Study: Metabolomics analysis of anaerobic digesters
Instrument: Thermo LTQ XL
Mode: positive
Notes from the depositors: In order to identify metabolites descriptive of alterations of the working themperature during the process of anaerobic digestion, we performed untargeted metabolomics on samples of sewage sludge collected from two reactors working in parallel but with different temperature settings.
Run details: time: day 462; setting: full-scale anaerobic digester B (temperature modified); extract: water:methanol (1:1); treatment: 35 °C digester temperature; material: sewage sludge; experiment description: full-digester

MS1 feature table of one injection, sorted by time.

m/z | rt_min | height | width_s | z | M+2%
203.973 | 10.56 | 1.6e4 | 6 | - | -
146.093 | 10.56 | 1.5e4 | 33 | - | -
238.999 | 10.56 | 1.1e4 | 7 | - | -
277.062 | 10.57 | 8.3e4 | 9 | - | -
299.044 | 10.57 | 7.3e4 | 12 | - | -
381.046 | 10.57 | 2.4e4 | 10 | - | -
186.981 | 10.57 | 2.2e4 | 15 | - | -
64.019 | 10.57 | 2.1e4 | 10 | - | -
625.155 | 10.57 | 1.9e4 | 9 | - | -
286.970 | 10.57 | 1.8e4 | 7 | - | -
477.205 | 10.59 | 3.4e4 | 8 | - | -
590.158 | 10.59 | 1.7e4 | 7 | - | -
105.023 | 10.60 | 7.0e4 | 7 | - | -
499.185 | 10.60 | 4.6e4 | 7 | - | -
521.169 | 10.60 | 3.7e4 | 10 | - | -
204.967 | 10.60 | 2.2e4 | 10 | - | -
269.017 | 10.60 | 1.7e4 | 5 | - | -
311.094 | 10.60 | 1.4e4 | 11 | - | -
447.076 | 10.62 | 2.7e5 | 12 | 1 | -
543.149 | 10.62 | 4.3e4 | 11 | - | -
693.086 | 10.62 | 3.0e4 | 17 | - | -
568.176 | 10.62 | 2.9e4 | 11 | - | -
106.996 | 10.62 | 2.7e4 | 7 | - | -
341.028 | 10.62 | 2.5e4 | 18 | - | -
186.991 | 10.63 | 1.2e5 | 7 | - | -
448.079 | 10.63 | 2.6e4 | 19 | - | -
239.098 | 10.63 | 2.6e4 | 6 | - | -
106.971 | 10.63 | 2.4e4 | 22 | - | -
381.047 | 10.63 | 2.1e4 | 17 | - | -
529.078 | 10.64 | 1.2e5 | 12 | - | -
268.989 | 10.64 | 5.9e4 | 15 | - | -
239.101 | 10.64 | 5.4e4 | 10 | - | -
240.103 | 10.64 | 3.5e4 | 10 | - | -
262.084 | 10.64 | 1.6e4 | 10 | - | -
531.072 | 10.64 | 1.3e4 | 6 | - | -
64.016 | 10.66 | 2.1e5 | 4 | - | -
186.999 | 10.66 | 2.1e5 | 6 | - | -
269.004 | 10.66 | 1.2e5 | 22 | - | -
611.082 | 10.66 | 6.8e4 | 15 | - | -
283.065 | 10.66 | 2.7e4 | 5 | - | -
